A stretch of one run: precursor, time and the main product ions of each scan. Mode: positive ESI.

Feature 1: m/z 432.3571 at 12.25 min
135.0841 19
137.0968 16
151.0726 82
153.0848 16
163.0778 33
164.0798 32
164.1167 18
175.1133 18
191.1046 100
192.1089 23
205.1147 19
385.2988 16
415.1387 20
430.2232 18

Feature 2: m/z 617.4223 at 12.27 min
176.1271 4
223.0365 11
279.0872 6
279.1360 5
335.1884 5
337.2059 23
338.2112 6
339.2213 32
475.9603 6
509.1381 8
539.9551 8
615.4154 16
615.4772 6
617.4218 100

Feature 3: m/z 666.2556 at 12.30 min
215.1060 21
223.0151 19
279.0697 28
320.9753 15
335.1203 23
433.0834 11
453.0439 24
454.0517 12
509.0980 44
510.1075 12
565.1537 16
566.1483 12
621.2057 100
622.2084 41

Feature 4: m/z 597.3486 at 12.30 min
111.0970 32
121.0810 25
147.0936 31
175.0775 30
175.1177 21
261.1798 23
263.1909 31
279.1841 25
318.1641 22
405.3051 29
559.3812 23
560.3868 31
595.3352 22
597.3508 100

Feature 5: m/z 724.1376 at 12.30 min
101.0549 27
195.0852 5
295.0096 4
415.0410 7
614.0495 4
627.0679 9
667.0884 16
668.1039 7
669.1022 5
683.1171 100
684.1222 54
685.1145 64
686.1161 18
687.1191 5

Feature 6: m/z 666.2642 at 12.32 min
159.0557 14
223.0178 16
271.1652 15
279.0723 17
335.1234 18
434.0883 18
453.0506 28
509.1072 56
510.1115 35
565.1575 46
566.1566 29
621.2133 100
622.2142 60
623.2167 22

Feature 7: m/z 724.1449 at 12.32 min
101.0564 14
161.1052 7
171.1151 6
179.0865 5
303.9418 5
332.9791 5
349.0060 5
403.0582 6
509.1073 5
667.1060 15
683.1250 100
684.1285 46
685.1243 55
686.1326 10

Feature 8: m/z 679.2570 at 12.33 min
213.1321 16
215.1113 17
223.0186 37
271.1605 29
279.0724 35
335.1264 40
453.0547 34
509.1061 100
510.1136 19
565.1582 46
566.1589 19
621.2126 46
622.2162 28
643.1900 48

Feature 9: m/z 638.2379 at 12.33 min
215.1104 17
223.0175 55
241.0264 13
271.1646 15
279.0707 41
335.1248 29
453.0514 44
454.0484 15
509.1065 100
510.1096 37
565.1582 52
566.1596 18
621.2102 57
622.2164 14

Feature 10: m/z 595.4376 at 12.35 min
107.0754 54
109.0927 73
139.0976 49
142.9251 59
155.0930 65
195.1184 54
203.1069 52
207.1550 44
245.2044 56
263.2114 63
279.2033 72
391.3203 51
405.3339 100
559.4254 78

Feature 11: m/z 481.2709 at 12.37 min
140.9805 10
172.0255 10
209.0729 10
227.0565 13
230.0495 11
233.8699 10
317.2335 13
357.1921 13
358.1846 12
361.1777 10
433.2556 10
433.3136 11
479.3179 12
481.2728 100

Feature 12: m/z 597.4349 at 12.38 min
109.0967 24
121.1005 59
139.1127 31
191.1463 26
245.2212 33
263.2323 28
279.2251 40
318.2123 34
391.3413 30
405.3631 41
406.3626 29
559.4628 36
595.4100 35
597.4334 100

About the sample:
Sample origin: Homo sapiens
Mass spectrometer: maXis
Preparation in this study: C18 reversed-phase LC-MS/MS, positive polarity, maXis instrument.
Run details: method: C18 LC-MS/MS, positive mode, maXis; clinical group: inflammatory bowel disease; material: stool
Title: IBD Biobank Stool Samples - C18-LC-MS/MS Positive Polarity
